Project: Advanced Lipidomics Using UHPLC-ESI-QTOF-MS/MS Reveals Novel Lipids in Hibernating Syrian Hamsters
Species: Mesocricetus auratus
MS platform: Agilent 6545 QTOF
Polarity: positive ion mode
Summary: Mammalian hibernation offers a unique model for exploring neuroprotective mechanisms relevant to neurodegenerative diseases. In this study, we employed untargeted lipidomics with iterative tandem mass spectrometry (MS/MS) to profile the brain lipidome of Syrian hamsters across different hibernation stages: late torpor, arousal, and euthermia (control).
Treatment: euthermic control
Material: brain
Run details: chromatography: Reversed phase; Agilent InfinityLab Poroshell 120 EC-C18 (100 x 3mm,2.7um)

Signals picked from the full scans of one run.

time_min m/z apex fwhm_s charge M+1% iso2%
7.11 492.477 1.2e3 10 - - -
7.11 164.926 9.8e2 82 - - -
7.13 568.541 6.5e3 9 1 34 9
7.13 510.488 1.9e3 10 1 39 -
7.13 532.469 1.3e3 7 - - -
7.13 907.527 8.1e2 10 1 52 -
7.16 603.534 4.4e3 8 1 47 15
7.16 885.547 1.6e3 8 1 56 -
7.16 419.275 9.0e2 7 - - -
7.18 435.378 9.2e2 117 - - -
7.20 445.372 1.4e3 9 - - -
7.20 693.577 9.9e2 16 1 66 -
7.21 457.321 6.0e3 17 1 29 -
7.21 814.606 2.2e3 12 1 57 -
7.21 713.567 1.9e3 19 1 48 -
7.21 738.671 1.4e3 9 1 56 -
7.21 914.640 1.1e3 7 - - -
7.21 711.587 1.0e3 10 1 64 -
7.21 1039.523 8.8e2 6 - - -
7.21 1029.517 8.5e2 5 - - -
7.23 856.586 4.5e3 6 1 48 -
7.23 761.627 3.9e3 7 1 48 -
7.23 1119.475 2.6e3 8 1 68 30
7.23 802.602 1.9e3 8 1 58 -
7.23 953.509 1.3e3 7 1 54 -
7.23 667.527 1.3e3 7 1 54 -
7.23 852.619 1.3e3 8 1 61 -
7.23 740.557 1.2e3 6 1 62 -
7.23 1016.505 1.2e3 8 1 58 -
7.23 590.598 9.0e2 27 - - -
7.23 947.501 8.6e2 5 - - -
7.25 1013.530 4.3e3 7 1 53 16
7.25 744.555 3.5e3 9 1 46 -
7.25 794.569 3.5e3 8 1 49 21
7.25 973.516 2.8e3 7 1 70 23
7.25 793.496 2.4e3 7 1 46 -
7.25 749.531 2.3e3 8 1 56 -
7.25 1386.300 1.1e3 4 - - -
7.25 1095.534 9.5e2 6 - - -
7.25 564.429 9.0e2 14 - - -
7.25 583.324 8.5e2 7 - - -
7.25 854.597 8.2e2 10 - - -
7.25 1035.513 7.5e2 5 - - -
7.26 925.518 2.6e3 6 1 48 31
7.26 868.617 1.3e3 10 1 72 40
7.26 989.487 1.0e3 5 - - -
7.26 411.319 7.7e2 30 - - -
7.28 620.468 4.4e3 6 1 36 -
7.28 776.579 3.4e3 11 1 49 24
7.28 812.544 3.0e3 9 - - -
7.28 444.308 2.3e3 19 1 37 -
7.28 381.315 2.0e3 10 1 32 -
7.28 768.555 1.6e3 8 1 41 -
7.28 840.571 1.3e3 4 - - -
7.28 798.562 1.2e3 10 1 49 -
7.28 742.538 1.1e3 9 1 73 -
7.28 787.489 1.1e3 4 - - -
7.28 882.713 7.5e2 7 - - -
7.30 878.601 4.2e3 8 1 63 -
7.30 415.274 2.6e3 17 1 28 -
7.30 842.530 2.4e3 6 1 43 -
7.30 430.292 2.0e3 19 - - -
7.30 820.548 1.7e3 8 1 57 -
7.30 792.573 1.6e3 12 1 53 -
7.30 184.073 1.3e3 10 - - -
7.30 826.601 1.2e3 18 1 66 -
7.30 718.541 1.2e3 10 1 47 -
7.30 1334.776 8.0e2 4 2 151 -
7.30 768.514 8.0e2 5 - - -
7.30 427.388 7.9e2 64 - - -
7.31 728.520 6.2e3 9 1 49 -
7.31 383.330 4.4e3 10 1 26 -
7.31 437.352 3.4e3 18 - - -
7.31 385.346 2.1e3 10 1 33 -
7.31 788.525 1.2e3 8 1 52 -
7.31 1357.259 9.7e2 4 2 91 -
7.31 780.547 8.6e2 9 - - -
7.33 742.582 6.4e3 8 1 48 17
7.33 874.497 2.6e3 11 1 60 24
7.33 985.495 2.6e3 18 1 31 -
7.33 822.565 2.0e3 7 1 49 -
7.33 1298.274 9.1e2 6 2 130 -
7.33 673.539 8.3e2 16 - - -
7.33 383.269 7.5e2 35 - - -
7.35 651.534 4.8e3 11 1 47 22
7.35 724.570 4.4e3 10 - - -
7.35 782.568 3.5e3 11 1 51 22
7.35 544.456 2.4e3 17 1 39 -
7.35 902.647 2.2e3 23 1 64 28
7.35 1694.057 1.5e3 10 1 102 61
7.35 1090.436 1.4e3 17 1 61 -
7.35 367.335 1.3e3 9 - - -
7.35 1309.265 1.2e3 7 2 136 -
7.35 946.662 1.1e3 7 1 50 -
7.35 686.556 1.1e3 14 - - -
7.35 1320.258 1.1e3 7 2 121 -
7.35 1283.756 9.4e2 4 2 83 -
7.36 1672.077 3.9e3 8 1 103 59
7.36 834.565 3.6e3 6 1 56 -
7.36 717.574 1.1e3 12 - - -
7.36 856.544 1.1e3 6 - - -
7.36 641.514 1.1e3 8 1 59 -
7.36 1342.742 1.0e3 10 2 86 -
7.36 716.555 9.7e2 18 - - -
7.36 659.524 9.6e2 19 - - -
7.36 1272.763 8.7e2 7 2 89 -
7.36 943.486 8.1e2 20 - - -
7.36 676.550 7.7e2 7 - - -
7.38 694.562 2.8e3 7 1 44 -
7.38 820.585 2.0e3 15 1 62 -
7.38 624.502 1.6e3 8 - - -
7.38 1598.062 1.5e3 7 1 95 54
7.38 770.570 1.5e3 9 1 61 -
7.38 910.477 1.1e3 18 - - -
7.38 896.479 1.0e3 28 1 57 -
7.38 848.636 8.8e2 17 - - -
7.38 625.513 7.9e2 20 - - -
7.40 735.587 6.6e3 7 1 54 14
7.40 984.491 4.5e3 18 - - -
7.40 882.601 4.2e3 8 1 52 22
7.40 807.497 3.6e3 14 - - -
7.40 572.452 9.9e2 142 - - -
7.40 1000.474 9.6e2 19 - - -
7.40 944.480 9.4e2 20 1 57 -
7.41 804.610 5.1e3 16 1 52 -
7.41 682.557 3.3e3 9 1 46 22
7.41 828.474 2.6e3 15 1 56 17
7.41 818.600 2.1e3 10 1 56 -
7.41 940.653 1.4e3 9 1 62 -
7.41 987.470 9.3e2 17 - - -
7.41 1642.103 9.1e2 7 1 96 64
7.41 699.517 8.7e2 8 - - -
7.43 865.523 1.6e3 9 1 78 -
7.43 738.525 8.9e2 8 - - -
7.43 1294.772 8.1e2 7 - - -
7.45 844.525 5.2e3 8 1 56 21
7.45 558.485 4.7e3 7 1 39 -
7.45 1612.128 2.1e3 6 1 103 65
7.45 913.528 1.7e3 9 1 69 -
7.45 585.482 1.3e3 28 - - -
7.45 886.513 1.2e3 9 1 47 -
7.45 1016.496 8.0e2 7 1 69 -
7.45 862.662 7.6e2 10 - - -
7.46 603.534 4.4e3 16 1 49 16
7.46 936.549 2.0e3 8 1 50 -
7.46 868.543 7.8e2 12 1 76 -
7.46 1001.479 7.8e2 15 - - -
7.48 797.530 1.2e3 12 - - -
7.48 573.462 8.6e2 214 - - -
7.48 114.110 8.3e2 297 - - -
7.50 920.614 1.2e3 10 1 64 -
7.50 863.558 1.1e3 8 - - -
7.50 1596.894 9.3e2 7 1 74 -
7.51 1538.114 9.6e2 8 1 89 -
7.51 793.562 9.0e2 10 - - -
7.53 850.606 2.9e3 8 1 58 -
7.53 787.643 1.6e3 11 - - -
7.53 746.513 1.2e3 8 1 52 -
7.53 669.576 8.9e2 38 - - -
7.53 831.609 8.6e2 11 - - -
7.55 1235.843 3.7e3 7 1 82 38
7.55 857.600 3.0e3 10 - - -
7.55 771.513 1.8e3 13 1 56 -
7.55 1194.816 1.5e3 6 1 74 -
7.55 816.572 1.2e3 9 1 70 -
7.55 1464.099 1.1e3 7 1 87 -
7.55 445.380 9.9e2 21 - - -
7.55 829.016 8.2e2 7 - - -
7.55 822.534 7.9e2 5 - - -
7.56 542.514 2.5e3 10 1 35 -
7.56 628.537 2.2e3 9 1 30 -
7.56 799.548 1.2e3 9 1 63 -
7.56 755.037 7.8e2 6 - - -
7.58 942.482 1.2e3 20 - - -
7.58 683.523 9.7e2 7 - - -
7.58 558.425 8.8e2 145 - - -
7.60 832.508 5.0e3 19 1 49 -
7.60 719.593 3.3e3 10 1 61 21
7.60 854.489 2.8e3 18 1 48 -
7.60 846.601 1.8e3 19 1 54 -
7.60 936.493 1.1e3 32 - - -
7.61 812.495 9.2e2 8 - - -
7.61 672.527 8.0e2 118 - - -
7.63 770.510 3.4e3 19 - - -
7.63 839.514 1.6e3 20 - - -
7.63 906.633 1.4e3 8 1 71 39
7.63 849.483 8.1e2 8 - - -
7.65 862.535 3.4e3 16 1 48 18
7.65 736.583 2.7e3 8 1 53 -
7.65 1496.068 1.5e3 7 1 112 46
7.65 870.539 1.3e3 8 1 76 -
7.65 922.663 1.3e3 8 1 60 -
7.65 906.478 1.1e3 8 - - -
7.66 1528.036 4.0e3 7 1 101 49
7.66 802.477 2.6e3 7 1 49 -
7.66 996.433 1.8e3 10 1 63 -
7.66 1550.018 1.6e3 6 1 86 -
7.66 898.608 1.5e3 9 1 66 -
7.66 1593.983 1.3e3 5 1 92 -
7.66 876.623 1.3e3 9 1 63 -
7.66 1600.056 1.2e3 9 1 91 47
7.66 893.465 1.1e3 8 - - -
7.66 852.620 1.1e3 10 - - -
7.66 916.484 9.7e2 8 1 86 -
7.66 1644.020 8.3e2 7 1 68 -
7.66 988.494 8.3e2 33 1 58 -
7.66 435.378 8.1e2 97 - - -
7.66 824.459 7.9e2 9 - - -
7.68 890.490 3.5e3 9 1 55 18
7.68 850.476 1.9e3 10 1 65 -
7.68 776.579 1.6e3 18 1 49 -
7.68 848.480 1.3e3 9 - - -
7.68 1552.046 1.3e3 7 1 75 -
7.68 1572.001 1.1e3 5 1 98 -
7.68 131.162 8.0e2 94 - - -
7.68 250.143 8.0e2 61 - - -
7.68 623.502 7.8e2 7 - - -
7.70 872.613 8.2e2 10 - - -
7.73 916.653 1.3e3 9 1 58 -
7.73 1568.067 7.7e2 5 - - -
7.75 858.601 3.0e3 9 1 55 24
7.75 794.613 2.5e3 10 1 45 -
7.75 1546.082 1.8e3 7 1 107 48
7.75 896.550 1.5e3 9 1 52 -
7.75 178.124 8.4e2 30 - - -
7.76 726.587 6.9e3 8 1 50 -
7.76 886.554 5.6e3 9 1 51 -
7.76 772.629 3.6e3 9 1 54 18
7.76 889.529 3.4e3 9 1 55 20
7.76 754.619 3.4e3 7 1 56 19
7.76 846.540 1.6e3 12 1 49 -
7.76 779.545 1.3e3 8 2 80 -
7.76 992.497 1.3e3 10 1 55 -
7.76 708.576 1.1e3 11 1 50 -
7.78 690.506 5.2e3 9 1 54 13
7.78 1564.129 4.1e3 6 1 92 49
7.78 912.548 3.2e3 9 1 47 18
7.78 540.304 2.1e3 10 1 26 -
7.78 1514.114 1.6e3 7 1 105 64
7.78 844.543 1.3e3 10 1 56 -
7.78 712.489 1.0e3 8 - - -
7.78 968.556 8.1e2 8 - - -
7.80 856.506 2.0e3 20 1 61 -
7.80 950.509 1.1e3 8 1 68 -
7.80 600.325 9.0e2 8 - - -
7.81 748.528 2.4e3 7 1 46 22
7.81 620.572 2.2e3 16 1 45 -
7.81 226.134 8.3e2 102 - - -
7.83 798.645 4.7e3 8 1 48 19
7.83 780.634 3.9e3 8 1 53 -
7.83 820.627 3.1e3 9 1 47 16
7.83 721.550 3.0e3 10 1 42 -
7.83 922.565 1.6e3 8 1 61 -
7.83 728.586 1.3e3 36 - - -
7.83 878.491 1.2e3 22 1 63 -
7.83 453.398 9.0e2 106 - - -
7.83 230.248 8.2e2 101 - - -
7.85 778.602 8.8e2 10 1 57 -
7.85 458.324 8.2e2 30 - - -
7.85 768.551 7.7e2 10 - - -
7.86 848.591 7.2e3 8 1 53 16
7.86 834.517 5.4e3 18 1 52 -
7.86 717.578 2.0e3 9 1 54 -
7.86 826.606 1.9e3 8 1 50 -
7.86 720.594 1.2e3 14 1 37 -
7.86 614.581 7.9e2 5 - - -
7.88 522.597 5.7e3 21 1 45 9
7.88 916.505 1.3e3 9 1 63 -
7.88 654.601 9.5e2 30 - - -
7.90 858.630 1.3e3 7 1 54 -
7.90 424.339 1.1e3 16 - - -
7.90 1022.450 8.9e2 10 - - -
7.91 164.128 1.5e3 39 - - -
7.91 547.399 1.4e3 23 1 43 -
7.91 629.550 1.3e3 9 - - -
7.91 377.330 1.1e3 107 - - -
7.91 590.464 7.7e2 104 - - -
7.93 605.453 2.1e3 22 1 41 -
7.93 882.633 1.1e3 10 1 48 -
7.95 445.368 7.0e3 9 1 28 9
7.95 762.593 2.6e3 13 1 41 -
7.95 749.615 1.3e3 9 1 73 -
7.96 582.556 1.8e3 8 1 39 -
7.98 738.504 2.9e3 10 1 46 -
7.98 865.529 1.2e3 10 1 79 -
7.98 112.112 9.9e2 79 - - -
7.98 913.572 8.1e2 11 - - -
7.98 711.495 7.9e2 9 - - -
7.98 938.563 7.9e2 8 - - -
8.00 706.538 3.0e3 10 1 49 18
8.00 796.525 1.9e3 8 1 60 -
8.00 888.548 1.4e3 9 1 49 -
8.00 972.433 1.4e3 10 1 60 -
8.00 1498.082 8.8e2 4 1 94 -
8.00 824.478 8.6e2 8 - - -
8.01 862.553 2.6e3 11 1 52 16
8.01 577.518 1.6e3 10 1 47 -
8.01 852.621 1.6e3 9 1 51 -
8.01 774.575 1.5e3 10 1 61 -
8.01 826.476 1.3e3 9 1 63 -
8.01 1480.035 1.1e3 6 1 105 -
8.01 859.605 1.1e3 10 1 53 -
8.01 778.476 9.7e2 7 - - -
8.01 869.464 8.2e2 8 - - -
8.03 821.585 2.4e3 15 - - -
8.03 866.489 2.4e3 10 1 52 24
8.03 734.613 1.6e3 8 - - -
8.03 760.486 1.2e3 12 1 56 -
8.05 724.569 2.6e3 8 1 51 -
8.05 739.571 1.9e3 9 - - -
8.05 735.615 1.2e3 7 - - -
8.06 702.587 1.4e3 11 - - -
8.06 703.589 1.1e3 7 - - -
8.10 876.622 1.5e3 9 1 52 -
8.10 738.624 1.2e3 9 1 67 -
8.10 735.585 1.0e3 14 1 57 -
8.11 756.634 5.5e3 9 1 52 -
8.11 798.644 1.9e3 9 1 51 -
8.11 880.553 1.7e3 8 - - -
8.11 443.344 8.7e2 115 - - -
8.13 780.625 1.9e3 11 1 51 -
8.13 112.095 1.2e3 96 - - -
8.13 463.316 7.9e2 100 - - -
8.15 170.154 5.1e3 104 - - -
8.15 824.660 2.4e3 10 1 67 23
8.15 845.493 9.3e2 16 - - -
8.16 782.650 4.3e3 9 1 49 -
8.16 806.649 2.0e3 9 1 55 -
8.16 906.571 1.1e3 8 1 46 -
8.16 948.580 1.0e3 10 1 63 -
8.16 450.341 8.3e2 99 - - -
8.18 846.641 1.6e3 10 1 57 -
8.18 862.605 1.1e3 9 - - -
8.18 435.266 1.0e3 102 - - -
8.18 196.181 9.6e2 106 - - -
8.20 823.511 2.4e3 16 1 65 24
8.20 878.637 2.2e3 19 1 50 -
8.20 138.128 1.8e3 106 - - -
8.20 764.640 1.0e3 8 1 55 -
8.20 172.115 8.8e2 105 - - -
8.20 171.155 7.7e2 93 - - -
8.21 773.580 1.6e3 10 - - -
8.21 852.492 1.0e3 10 1 66 -
8.21 802.606 8.8e2 11 1 60 -
8.23 842.638 6.3e3 9 1 49 -
8.23 824.590 5.5e3 9 1 51 19
8.23 791.577 2.2e3 7 1 38 -
8.23 892.504 1.6e3 11 1 60 -
8.23 765.584 1.0e3 12 - - -
8.23 816.556 9.8e2 15 1 58 -
8.23 850.494 7.6e2 11 - - -
8.25 760.633 3.1e3 18 1 49 14
8.25 998.448 1.4e3 10 1 74 -
8.25 241.003 1.2e3 80 - - -
8.26 214.253 1.0e3 104 - - -
8.26 756.553 9.9e2 10 1 60 -
8.26 814.605 9.7e2 9 1 48 -
8.26 918.499 7.7e2 11 - - -
8.26 848.632 7.7e2 8 - - -
8.28 725.517 3.4e3 8 1 46 15
8.28 731.605 1.6e3 16 1 48 -
8.30 778.538 2.6e3 9 1 49 -
8.30 714.587 8.1e2 14 1 45 -
8.31 490.292 9.1e2 11 - - -
8.31 842.569 8.5e2 17 - - -
8.33 820.585 7.2e3 11 1 55 19
8.33 608.572 2.0e3 9 1 46 -
8.33 188.968 8.7e2 72 - - -
8.35 239.149 2.8e3 108 - - -
8.35 213.009 1.1e3 32 - - -
8.35 198.993 9.6e2 75 - - -
8.35 598.628 7.7e2 13 - - -
8.35 268.998 7.5e2 53 - - -
8.36 128.954 4.4e3 74 - - -
8.36 630.556 1.3e3 8 1 44 -
8.38 579.535 3.4e3 9 1 41 18
8.38 223.116 2.9e3 107 - - -
8.38 283.175 2.0e3 105 1 22 -
8.38 190.942 1.6e3 32 - - -
8.38 774.645 1.5e3 10 1 54 -
8.38 316.234 1.0e3 30 - - -
8.38 811.527 1.0e3 10 - - -
8.38 148.954 7.6e2 57 - - -
8.40 103.131 2.3e3 79 - - -
8.40 629.550 1.9e3 10 - - -
8.40 178.125 1.0e3 84 - - -
8.41 124.112 1.8e3 105 - - -
8.41 164.925 8.4e2 50 - - -
8.43 796.584 4.8e3 10 1 58 -
8.43 692.559 2.5e3 12 1 53 21
8.43 769.551 2.3e3 23 - - -
8.43 770.566 1.7e3 7 1 53 -
8.45 792.552 2.0e3 11 1 50 -
8.45 764.522 1.8e3 11 1 51 -
8.45 816.587 1.4e3 10 - - -
8.45 504.309 1.0e3 9 - - -
8.45 822.642 9.4e2 9 1 58 -
8.45 157.139 8.6e2 11 - - -
8.45 162.112 8.6e2 89 - - -
8.46 790.540 4.3e3 10 1 50 -
